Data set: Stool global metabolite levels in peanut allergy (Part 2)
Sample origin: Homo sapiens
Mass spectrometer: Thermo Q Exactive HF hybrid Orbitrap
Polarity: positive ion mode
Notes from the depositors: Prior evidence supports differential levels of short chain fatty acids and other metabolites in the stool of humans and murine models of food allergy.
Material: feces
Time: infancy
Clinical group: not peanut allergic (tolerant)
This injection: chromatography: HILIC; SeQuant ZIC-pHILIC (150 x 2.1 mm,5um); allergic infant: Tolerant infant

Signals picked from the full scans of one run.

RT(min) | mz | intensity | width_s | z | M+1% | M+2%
10.11 | 104.0517 | 4.1e5 | 5 | - | - | -
10.11 | 163.1332 | 3.2e5 | 39 | - | - | -
10.11 | 89.0353 | 3.0e5 | 8 | - | - | -
10.11 | 125.0429 | 2.5e5 | 5 | - | - | -
10.11 | 236.0646 | 1.2e5 | 8 | - | - | -
10.11 | 126.0554 | 1.0e5 | 10 | - | - | -
10.13 | 186.0768 | 6.0e5 | 13 | - | - | -
10.13 | 214.0818 | 4.4e5 | 14 | - | - | -
10.13 | 274.1861 | 4.3e5 | 17 | - | - | -
10.13 | 274.1889 | 4.2e5 | 14 | - | - | -
10.13 | 206.1389 | 2.7e5 | 17 | - | - | -
10.13 | 236.1119 | 2.6e5 | 9 | - | - | -
10.13 | 231.1447 | 1.8e5 | 25 | - | - | -
10.13 | 164.0921 | 1.8e5 | 10 | - | - | -
10.13 | 86.3584 | 1.7e5 | 19 | - | - | -
10.13 | 121.7793 | 1.6e5 | 22 | - | - | -
10.13 | 96.2201 | 1.4e5 | 21 | - | - | -
10.13 | 70.6924 | 1.3e5 | 11 | - | - | -
10.13 | 77.9388 | 1.1e5 | 24 | - | - | -
10.16 | 325.1595 | 5.4e5 | 11 | - | - | -
10.16 | 246.1076 | 4.8e5 | 15 | 1 | 11 | -
10.16 | 141.0665 | 2.2e5 | 14 | - | - | -
10.16 | 171.1498 | 1.7e5 | 18 | - | - | -
10.16 | 84.0451 | 1.6e5 | 9 | - | - | -
10.16 | 133.0500 | 1.5e5 | 11 | - | - | -
10.16 | 166.0867 | 1.5e5 | 14 | - | - | -
10.16 | 217.1547 | 1.4e5 | 11 | - | - | -
10.19 | 104.0908 | 7.8e5 | 6 | - | - | -
10.19 | 246.1096 | 4.6e5 | 15 | 1 | 11 | -
10.19 | 143.0821 | 3.9e5 | 10 | - | - | -
10.19 | 248.1118 | 3.7e5 | 16 | - | - | -
10.19 | 496.2389 | 3.0e5 | 11 | - | - | -
10.19 | 158.0930 | 2.9e5 | 8 | - | - | -
10.19 | 150.0586 | 2.1e5 | 13 | - | - | -
10.19 | 256.0088 | 2.0e5 | 9 | - | - | -
10.19 | 256.1571 | 1.6e5 | 9 | - | - | -
10.19 | 147.0894 | 1.5e5 | 9 | - | - | -
10.19 | 163.0606 | 1.5e5 | 4 | - | - | -
10.19 | 158.0815 | 1.4e5 | 7 | - | - | -
10.19 | 236.1141 | 1.4e5 | 7 | - | - | -
10.19 | 260.1236 | 1.2e5 | 9 | - | - | -
10.19 | 319.1492 | 1.2e5 | 13 | - | - | -
10.19 | 196.0609 | 1.1e5 | 4 | - | - | -
10.19 | 218.1148 | 1.1e5 | 12 | - | - | -
10.19 | 315.1579 | 1.1e5 | 4 | - | - | -
10.19 | 275.1225 | 1.1e5 | 14 | - | - | -
10.21 | 130.1595 | 8.3e5 | 11 | - | - | -
10.21 | 203.0537 | 5.0e5 | 14 | - | - | -
10.21 | 262.1274 | 4.3e5 | 10 | - | - | -
10.21 | 163.1335 | 3.7e5 | 21 | - | - | -
10.21 | 105.0682 | 3.3e5 | 13 | - | - | -
10.21 | 117.0746 | 3.2e5 | 16 | - | - | -
10.21 | 138.0555 | 2.4e5 | 9 | - | - | -
10.21 | 88.0764 | 1.9e5 | 52 | - | - | -
10.21 | 144.9827 | 1.7e5 | 7 | - | - | -
10.21 | 275.1342 | 1.7e5 | 17 | - | - | -
10.21 | 128.0459 | 1.6e5 | 8 | - | - | -
10.21 | 90.0919 | 1.6e5 | 9 | - | - | -
10.21 | 103.8194 | 1.5e5 | 10 | - | - | -
10.21 | 278.1228 | 1.2e5 | 25 | - | - | -
10.21 | 102.0918 | 1.1e5 | 8 | - | - | -
10.21 | 225.0347 | 1.1e5 | 5 | - | - | -
10.23 | 216.0859 | 5.4e5 | 11 | 1 | 15 | -
10.23 | 248.1142 | 4.0e5 | 11 | - | - | -
10.23 | 203.0519 | 3.5e5 | 28 | - | - | -
10.23 | 307.1488 | 2.5e5 | 14 | - | - | -
10.23 | 84.0815 | 2.1e5 | 22 | - | - | -
10.23 | 307.1517 | 1.9e5 | 11 | - | - | -
10.23 | 231.0989 | 1.5e5 | 8 | - | - | -
10.23 | 246.1802 | 1.4e5 | 15 | - | - | -
10.23 | 152.0711 | 1.2e5 | 24 | - | - | -
10.23 | 261.1070 | 1.2e5 | 18 | - | - | -
10.26 | 262.1299 | 2.4e5 | 16 | - | - | -
10.26 | 205.0674 | 2.2e5 | 4 | - | - | -
10.26 | 314.0864 | 2.0e5 | 12 | - | - | -
10.26 | 319.1528 | 1.4e5 | 16 | - | - | -
10.26 | 104.0819 | 1.4e5 | 13 | - | - | -
10.28 | 222.0981 | 6.8e5 | 10 | - | - | -
10.28 | 146.0870 | 5.4e5 | 5 | - | - | -
10.28 | 145.0980 | 2.5e5 | 16 | - | - | -
10.28 | 105.0684 | 2.0e5 | 10 | - | - | -
10.28 | 395.1644 | 1.9e5 | 8 | - | - | -
10.28 | 246.1824 | 1.8e5 | 15 | - | - | -
10.28 | 226.0700 | 1.6e5 | 14 | - | - | -
10.28 | 231.0966 | 1.2e5 | 17 | - | - | -
10.28 | 133.0615 | 1.1e5 | 20 | - | - | -
10.30 | 314.0832 | 3.0e5 | 14 | - | - | -
10.30 | 178.0709 | 2.1e5 | 8 | - | - | -
10.30 | 123.0410 | 1.6e5 | 16 | - | - | -
10.30 | 309.1309 | 1.6e5 | 7 | - | - | -
10.30 | 158.0932 | 1.5e5 | 5 | - | - | -
10.30 | 275.1364 | 1.4e5 | 7 | - | - | -
10.30 | 146.1004 | 1.4e5 | 7 | - | - | -
10.30 | 218.1015 | 1.4e5 | 13 | - | - | -
10.30 | 104.0834 | 1.3e5 | 5 | - | - | -
10.30 | 265.1024 | 1.0e5 | 20 | - | - | -
10.32 | 135.1021 | 8.9e5 | 63 | - | - | -
10.32 | 130.0505 | 3.0e5 | 14 | - | - | -
10.32 | 81.0536 | 1.8e5 | 19 | - | - | -
10.32 | 90.0921 | 1.3e5 | 12 | - | - | -
10.32 | 226.0674 | 1.2e5 | 14 | - | - | -
10.32 | 326.1430 | 1.0e5 | 14 | - | - | -
10.35 | 150.0766 | 3.7e5 | 20 | - | - | -
10.35 | 282.1198 | 2.0e5 | 16 | - | - | -
10.35 | 148.0609 | 1.5e5 | 19 | - | - | -
10.35 | 218.1035 | 1.4e5 | 14 | - | - | -
10.35 | 196.1190 | 1.2e5 | 18 | - | - | -
10.37 | 216.0873 | 7.7e5 | 23 | - | - | -
10.37 | 152.1287 | 2.6e5 | 28 | - | - | -
10.37 | 309.1278 | 1.3e5 | 15 | - | - | -
10.37 | 196.1175 | 1.2e5 | 18 | - | - | -
10.40 | 274.0909 | 3.8e5 | 21 | 1 | 13 | -
10.40 | 274.0934 | 3.7e5 | 18 | 1 | 13 | -
10.40 | 171.1133 | 3.7e5 | 24 | 1 | 9 | -
10.40 | 247.1279 | 3.6e5 | 15 | 1 | 18 | -
10.40 | 292.1039 | 3.0e5 | 22 | - | - | -
10.40 | 190.1082 | 2.6e5 | 20 | - | - | -
10.40 | 178.0716 | 2.1e5 | 11 | - | - | -
10.40 | 214.0918 | 2.0e5 | 18 | - | - | -
10.40 | 282.1170 | 1.8e5 | 16 | - | - | -
10.40 | 166.0870 | 1.4e5 | 14 | - | - | -
10.42 | 132.0661 | 5.1e5 | 12 | - | - | -
10.42 | 183.0870 | 4.0e5 | 9 | - | - | -
10.42 | 292.1015 | 3.7e5 | 19 | - | - | -
10.42 | 213.0991 | 3.5e5 | 28 | - | - | -
10.42 | 247.1301 | 3.4e5 | 14 | 1 | 19 | -
10.42 | 164.0924 | 3.2e5 | 15 | - | - | -
10.42 | 177.0955 | 2.0e5 | 7 | - | - | -
10.42 | 282.0992 | 1.6e5 | 15 | - | - | -
10.42 | 144.0661 | 1.4e5 | 20 | - | - | -
10.44 | 139.0184 | 4.8e5 | 17 | - | - | -
10.44 | 225.1155 | 3.3e5 | 27 | 1 | 16 | -
10.44 | 90.0709 | 2.8e5 | 4 | - | - | -
10.44 | 282.1022 | 1.3e5 | 15 | - | - | -
10.46 | 279.1022 | 3.4e5 | 15 | 1 | 14 | -
10.46 | 311.1151 | 2.5e5 | 15 | - | - | -
10.46 | 287.1252 | 1.6e5 | 12 | - | - | -
10.48 | 160.0973 | 6.0e5 | 21 | - | - | -
10.48 | 332.0939 | 5.4e5 | 13 | 1 | 10 | -
10.48 | 332.0967 | 5.2e5 | 15 | 1 | 10 | -
10.48 | 90.0401 | 3.7e5 | 7 | - | - | -
10.48 | 465.2247 | 1.3e5 | 15 | 1 | 24 | -
10.48 | 353.1525 | 1.2e5 | 18 | - | - | -
10.51 | 252.1078 | 4.5e5 | 14 | - | - | -
10.51 | 258.1111 | 4.4e5 | 8 | - | - | -
10.51 | 279.0998 | 3.1e5 | 16 | 1 | 15 | -
10.51 | 287.1224 | 1.6e5 | 17 | - | - | -
10.51 | 220.1191 | 1.5e5 | 37 | - | - | -
10.51 | 146.9808 | 1.4e5 | 15 | - | - | -
10.51 | 218.1401 | 1.1e5 | 12 | - | - | -
10.51 | 465.2297 | 1.1e5 | 12 | 1 | 29 | -
10.53 | 216.0875 | 5.0e5 | 15 | - | - | -
10.53 | 352.1603 | 3.8e5 | 20 | 1 | 14 | -
10.55 | 144.9828 | 4.9e5 | 17 | - | - | -
10.55 | 117.0746 | 4.1e5 | 9 | - | - | -
10.55 | 133.0615 | 3.5e5 | 5 | - | - | -
10.55 | 141.0665 | 2.2e5 | 17 | - | - | -
10.55 | 175.1086 | 1.9e5 | 13 | - | - | -
10.55 | 183.0872 | 1.8e5 | 7 | - | - | -
10.55 | 220.1174 | 1.5e5 | 55 | - | - | -
10.55 | 306.1567 | 1.4e5 | 18 | - | - | -
10.55 | 91.0527 | 1.2e5 | 12 | - | - | -
10.55 | 116.0483 | 1.2e5 | 9 | - | - | -
10.57 | 90.0713 | 3.6e5 | 8 | - | - | -
10.59 | 306.1532 | 1.5e5 | 15 | - | - | -
10.62 | 258.1092 | 6.4e5 | 19 | - | - | -
10.62 | 252.1088 | 4.4e5 | 13 | 1 | 13 | -
10.62 | 233.1141 | 3.8e5 | 21 | 1 | 12 | -
10.62 | 90.0405 | 2.6e5 | 13 | - | - | -
10.62 | 163.1336 | 2.2e5 | 16 | - | - | -
10.62 | 124.0400 | 1.5e5 | 15 | - | - | -
10.62 | 292.0808 | 1.4e5 | 15 | - | - | -
10.64 | 113.0004 | 4.4e5 | 11 | - | - | -
10.64 | 248.1120 | 3.7e5 | 17 | - | - | -
10.64 | 239.1380 | 2.5e5 | 16 | 1 | 17 | -
10.64 | 187.1076 | 1.8e5 | 6 | - | - | -
10.64 | 211.0587 | 1.6e5 | 18 | - | - | -
10.67 | 248.1139 | 4.0e5 | 16 | - | - | -
10.67 | 239.1402 | 2.5e5 | 15 | 1 | 17 | -
10.67 | 292.0777 | 1.4e5 | 16 | - | - | -
10.67 | 275.0542 | 1.2e5 | 17 | - | - | -
10.70 | 72.0816 | 8.1e5 | 49 | - | - | -
10.70 | 114.0919 | 7.0e5 | 25 | - | - | -
10.70 | 213.0987 | 3.6e5 | 42 | - | - | -
10.70 | 130.0868 | 2.4e5 | 20 | - | - | -
10.70 | 225.1208 | 1.9e5 | 9 | - | - | -
10.70 | 141.0663 | 1.6e5 | 32 | - | - | -
10.70 | 211.0570 | 1.3e5 | 16 | - | - | -
10.70 | 275.0512 | 1.2e5 | 13 | - | - | -
10.70 | 166.0540 | 1.2e5 | 12 | - | - | -
10.70 | 240.0880 | 1.1e5 | 21 | - | - | -
10.72 | 86.0971 | 4.0e5 | 41 | - | - | -
10.72 | 227.1008 | 3.0e5 | 11 | - | - | -
10.72 | 150.0588 | 3.0e5 | 13 | - | - | -
10.72 | 144.9829 | 2.9e5 | 8 | - | - | -
10.72 | 103.1237 | 2.8e5 | 21 | - | - | -
10.72 | 187.1082 | 2.8e5 | 13 | - | - | -
10.72 | 233.1123 | 2.7e5 | 25 | - | - | -
10.72 | 130.1598 | 1.9e5 | 9 | - | - | -
10.72 | 338.1840 | 1.7e5 | 20 | - | - | -
10.72 | 150.0767 | 1.7e5 | 13 | - | - | -
10.72 | 202.1078 | 1.6e5 | 21 | - | - | -
10.72 | 240.0855 | 1.5e5 | 12 | - | - | -
10.72 | 225.1221 | 1.2e5 | 13 | - | - | -
10.72 | 228.0335 | 1.2e5 | 14 | - | - | -
10.72 | 228.0988 | 1.0e5 | 11 | - | - | -
10.75 | 84.0452 | 7.9e5 | 14 | - | - | -
10.75 | 222.0977 | 5.8e5 | 18 | 1 | 10 | -
10.75 | 105.0429 | 4.6e5 | 11 | - | - | -
10.75 | 162.0767 | 4.3e5 | 23 | - | - | -
10.75 | 274.1860 | 2.1e5 | 20 | 1 | 14 | -
10.75 | 129.0554 | 1.9e5 | 17 | - | - | -
10.75 | 120.0416 | 1.5e5 | 9 | - | - | -
10.75 | 180.0524 | 1.1e5 | 11 | - | - | -
10.77 | 250.1295 | 4.4e5 | 14 | 1 | 10 | -
10.77 | 233.0643 | 2.9e5 | 27 | 1 | 7 | -
10.77 | 274.1887 | 2.4e5 | 18 | 1 | 12 | -
10.77 | 359.1106 | 1.1e5 | 12 | - | - | -
10.79 | 406.1306 | 7.7e5 | 22 | 1 | 17 | -
10.79 | 250.1276 | 4.6e5 | 15 | 1 | 10 | -
10.79 | 178.0715 | 3.1e5 | 15 | - | - | -
10.79 | 233.0625 | 2.7e5 | 26 | - | - | -
10.79 | 163.1335 | 2.6e5 | 16 | - | - | -
10.79 | 351.1246 | 2.2e5 | 15 | - | - | -
10.79 | 248.0940 | 1.6e5 | 20 | - | - | -
10.79 | 338.1804 | 1.5e5 | 14 | - | - | -
10.79 | 213.0730 | 1.3e5 | 14 | - | - | -
10.79 | 260.1229 | 1.3e5 | 17 | - | - | -
10.79 | 294.1728 | 1.2e5 | 40 | - | - | -
10.79 | 280.1407 | 1.1e5 | 16 | - | - | -
10.83 | 406.1338 | 5.5e5 | 23 | 1 | 23 | -
10.83 | 244.0804 | 3.4e5 | 26 | 1 | 14 | -
10.83 | 308.1234 | 2.4e5 | 15 | - | - | -
10.83 | 210.0794 | 2.3e5 | 6 | - | - | -
10.83 | 351.1281 | 1.9e5 | 18 | - | - | -
10.83 | 287.1417 | 1.7e5 | 18 | - | - | -
10.83 | 260.1254 | 1.3e5 | 20 | - | - | -
10.83 | 262.1384 | 1.1e5 | 15 | - | - | -
10.83 | 367.1229 | 1.0e5 | 23 | - | - | -
10.85 | 395.1830 | 3.4e5 | 25 | - | - | -
10.85 | 308.1201 | 3.3e5 | 17 | - | - | -
10.85 | 248.0965 | 1.3e5 | 20 | - | - | -
10.85 | 161.0927 | 1.2e5 | 14 | - | - | -
10.85 | 407.1331 | 1.2e5 | 18 | - | - | -
10.88 | 234.0779 | 8.3e5 | 11 | 1 | 10 | -
10.88 | 120.0421 | 8.0e5 | 6 | 1 | 6 | -
10.88 | 246.1803 | 3.6e5 | 15 | - | - | -
10.88 | 246.1824 | 3.3e5 | 20 | - | - | -
10.88 | 262.1413 | 1.8e5 | 11 | - | - | -
10.88 | 294.1755 | 1.4e5 | 15 | - | - | -
10.88 | 150.0590 | 1.3e5 | 20 | - | - | -
10.88 | 192.0862 | 1.0e5 | 8 | - | - | -
10.90 | 395.1866 | 3.7e5 | 23 | - | - | -
10.90 | 213.0993 | 2.8e5 | 38 | - | - | -
10.90 | 107.0660 | 2.6e5 | 10 | - | - | -
10.90 | 121.0631 | 2.1e5 | 9 | - | - | -
10.90 | 219.1350 | 1.7e5 | 14 | - | - | -
10.90 | 119.7539 | 1.5e5 | 11 | - | - | -
10.90 | 219.1330 | 1.2e5 | 18 | - | - | -
10.90 | 142.0480 | 1.1e5 | 11 | - | - | -
10.92 | 244.0782 | 2.5e5 | 30 | 1 | 19 | -
10.92 | 148.0604 | 1.2e5 | 6 | - | - | -
10.92 | 367.1193 | 1.1e5 | 21 | - | - | -
10.95 | 236.1137 | 8.8e5 | 8 | 1 | 8 | -
10.95 | 132.0770 | 6.1e5 | 9 | - | - | -
10.95 | 234.0982 | 4.8e5 | 18 | - | - | -
10.95 | 288.1906 | 1.7e5 | 15 | - | - | -
10.95 | 232.0626 | 1.7e5 | 12 | - | - | -
10.95 | 156.0416 | 1.5e5 | 18 | - | - | -
10.95 | 165.0497 | 1.4e5 | 13 | - | - | -
10.95 | 251.1252 | 1.2e5 | 15 | - | - | -
10.95 | 290.1362 | 1.2e5 | 23 | - | - | -
10.95 | 164.1668 | 1.1e5 | 9 | - | - | -
10.95 | 120.1132 | 1.1e5 | 14 | - | - | -
10.97 | 120.0421 | 8.2e5 | 9 | 3 | 15 | -
10.97 | 118.0797 | 7.0e5 | 15 | - | - | -
10.97 | 234.0963 | 5.4e5 | 13 | - | - | -
10.97 | 204.0871 | 4.9e5 | 11 | - | - | -
10.97 | 171.1132 | 3.8e5 | 40 | - | - | -
10.97 | 139.0183 | 3.2e5 | 9 | - | - | -
10.97 | 232.0603 | 1.9e5 | 12 | - | - | -
10.97 | 161.0926 | 1.7e5 | 10 | - | - | -
10.97 | 288.1933 | 1.6e5 | 14 | - | - | -
10.97 | 86.0607 | 1.5e5 | 31 | - | - | -
10.97 | 341.1335 | 1.5e5 | 16 | - | - | -
10.97 | 144.0660 | 1.4e5 | 21 | - | - | -
10.97 | 130.0868 | 1.4e5 | 9 | - | - | -
10.97 | 90.0921 | 1.4e5 | 15 | - | - | -
10.97 | 383.1178 | 1.1e5 | 10 | - | - | -
10.97 | 164.0302 | 1.0e5 | 13 | - | - | -
11.00 | 164.0552 | 7.0e5 | 8 | - | - | -
11.00 | 163.5932 | 2.9e5 | 20 | - | - | -
11.00 | 166.0863 | 1.8e5 | 30 | - | - | -
11.00 | 180.1595 | 1.5e5 | 15 | - | - | -
11.00 | 157.0741 | 1.4e5 | 16 | - | - | -
11.00 | 208.0562 | 1.4e5 | 16 | - | - | -
11.00 | 165.1263 | 1.3e5 | 13 | - | - | -
11.00 | 202.1080 | 1.3e5 | 16 | - | - | -
11.00 | 375.1779 | 1.3e5 | 14 | - | - | -
11.00 | 156.1117 | 1.3e5 | 15 | - | - | -
11.00 | 129.0552 | 1.3e5 | 13 | - | - | -
11.03 | 101.0603 | 3.2e5 | 12 | - | - | -
11.03 | 115.0506 | 2.7e5 | 13 | - | - | -
11.03 | 133.0692 | 2.3e5 | 14 | - | - | -
11.03 | 164.5930 | 2.3e5 | 20 | - | - | -
11.03 | 176.0923 | 2.2e5 | 7 | - | - | -
11.03 | 164.0162 | 1.9e5 | 9 | - | - | -
11.03 | 169.1334 | 1.5e5 | 8 | - | - | -
11.03 | 375.1813 | 1.5e5 | 13 | - | - | -
11.03 | 114.0554 | 1.3e5 | 10 | - | - | -
11.03 | 341.1370 | 1.1e5 | 18 | - | - | -
11.03 | 220.0816 | 1.1e5 | 17 | - | - | -
11.03 | 207.1593 | 1.1e5 | 11 | - | - | -
11.03 | 229.0824 | 1.1e5 | 6 | - | - | -
11.05 | 90.0707 | 4.0e5 | 4 | - | - | -
11.05 | 280.0933 | 2.7e5 | 11 | - | - | -
11.05 | 74.0242 | 2.2e5 | 8 | - | - | -
11.05 | 214.0915 | 2.1e5 | 24 | - | - | -
11.05 | 259.1124 | 2.1e5 | 13 | - | - | -
11.05 | 113.1079 | 1.9e5 | 16 | - | - | -
11.05 | 182.1179 | 1.4e5 | 18 | - | - | -
11.05 | 437.1948 | 1.3e5 | 9 | - | - | -
11.05 | 133.0806 | 1.0e5 | 14 | - | - | -
11.05 | 349.1570 | 1.0e5 | 11 | - | - | -
11.07 | 264.0407 | 8.7e5 | 9 | - | - | -
11.07 | 90.0400 | 6.8e5 | 7 | - | - | -
11.07 | 135.1021 | 6.4e5 | 7 | - | - | -
11.07 | 90.0707 | 3.8e5 | 6 | - | - | -
11.07 | 131.0816 | 3.0e5 | 4 | - | - | -
11.07 | 280.0908 | 2.6e5 | 13 | - | - | -
11.07 | 332.1538 | 1.7e5 | 15 | - | - | -
11.07 | 74.0972 | 1.5e5 | 37 | - | - | -
11.07 | 164.5911 | 1.5e5 | 17 | - | - | -
11.07 | 191.0779 | 1.4e5 | 13 | - | - | -
11.07 | 112.0874 | 1.4e5 | 6 | - | - | -
11.07 | 149.1176 | 1.2e5 | 10 | - | - | -
11.10 | 83.0498 | 4.2e5 | 17 | - | - | -
11.10 | 286.0999 | 3.4e5 | 17 | - | - | -
11.10 | 82.0658 | 2.7e5 | 16 | - | - | -
11.10 | 164.0683 | 2.0e5 | 12 | - | - | -
11.10 | 174.0762 | 1.9e5 | 13 | - | - | -
11.10 | 164.1682 | 1.9e5 | 13 | - | - | -
11.10 | 264.1624 | 1.6e5 | 18 | - | - | -
11.10 | 241.6395 | 1.4e5 | 12 | - | - | -
11.10 | 264.0757 | 1.4e5 | 10 | - | - | -
11.10 | 107.8746 | 1.1e5 | 12 | - | - | -
11.12 | 152.1286 | 1.9e5 | 42 | - | - | -
11.12 | 389.2022 | 1.3e5 | 18 | - | - | -
11.12 | 183.0867 | 1.1e5 | 14 | - | - | -
11.14 | 286.1025 | 4.7e5 | 12 | - | - | -
11.14 | 171.1133 | 3.7e5 | 15 | - | - | -
11.14 | 172.0609 | 3.4e5 | 12 | - | - | -
11.14 | 162.0768 | 3.0e5 | 26 | - | - | -
11.14 | 187.0777 | 3.0e5 | 15 | - | - | -
11.14 | 432.1730 | 2.9e5 | 19 | - | - | -
11.14 | 163.1336 | 2.8e5 | 18 | - | - | -
11.14 | 295.1124 | 2.0e5 | 17 | - | - | -
11.14 | 290.1147 | 1.6e5 | 5 | - | - | -
11.14 | 265.0625 | 1.2e5 | 10 | - | - | -
11.14 | 163.6323 | 1.0e5 | 17 | - | - | -
11.17 | 164.1286 | 4.8e5 | 5 | - | - | -
11.17 | 90.0864 | 2.1e5 | 15 | - | - | -
11.17 | 198.0440 | 2.0e5 | 20 | - | - | -
11.17 | 149.0640 | 1.7e5 | 6 | - | - | -
11.17 | 169.1339 | 1.4e5 | 14 | - | - | -
11.17 | 263.1812 | 1.3e5 | 14 | - | - | -
11.17 | 73.0283 | 1.3e5 | 17 | - | - | -
11.17 | 338.1122 | 1.3e5 | 15 | - | - | -
11.17 | 77.9350 | 1.2e5 | 9 | - | - | -
11.19 | 131.0821 | 7.7e5 | 14 | - | - | -
11.19 | 432.1682 | 3.1e5 | 21 | - | - | -
11.19 | 520.2037 | 2.9e5 | 16 | - | - | -
11.19 | 263.1017 | 2.7e5 | 15 | - | - | -
11.19 | 264.1930 | 2.6e5 | 6 | - | - | -
11.19 | 130.0697 | 2.4e5 | 8 | - | - | -
11.19 | 88.0764 | 1.8e5 | 15 | - | - | -
11.19 | 311.1796 | 1.7e5 | 17 | - | - | -
11.19 | 317.0951 | 1.3e5 | 11 | - | - | -
11.19 | 73.0290 | 1.3e5 | 11 | - | - | -
11.21 | 310.6810 | 4.0e5 | 9 | 2 | 34 | -
11.21 | 89.8528 | 2.7e5 | 11 | - | - | -
11.21 | 198.0426 | 2.4e5 | 15 | - | - | -
11.21 | 81.0536 | 2.1e5 | 9 | - | - | -
11.21 | 245.2066 | 1.8e5 | 19 | - | - | -
11.21 | 263.9642 | 1.3e5 | 18 | - | - | -
11.21 | 126.0556 | 1.2e5 | 9 | - | - | -
11.23 | 139.0183 | 3.2e5 | 17 | - | - | -
11.23 | 251.1114 | 1.5e5 | 16 | - | - | -
11.23 | 251.1130 | 1.2e5 | 8 | - | - | -
11.25 | 264.1985 | 8.7e5 | 15 | - | - | -
11.25 | 150.0763 | 3.7e5 | 6 | - | - | -
11.25 | 235.0800 | 2.6e5 | 17 | - | - | -
11.25 | 261.1442 | 2.4e5 | 17 | - | - | -
11.25 | 317.1945 | 2.1e5 | 13 | - | - | -
11.25 | 166.0868 | 1.8e5 | 22 | - | - | -
11.25 | 252.0775 | 1.8e5 | 12 | - | - | -
11.25 | 103.1236 | 1.7e5 | 36 | - | - | -
11.25 | 155.1547 | 1.5e5 | 9 | - | - | -
11.25 | 218.1327 | 1.4e5 | 16 | - | - | -
11.28 | 270.1170 | 3.0e5 | 17 | - | - | -
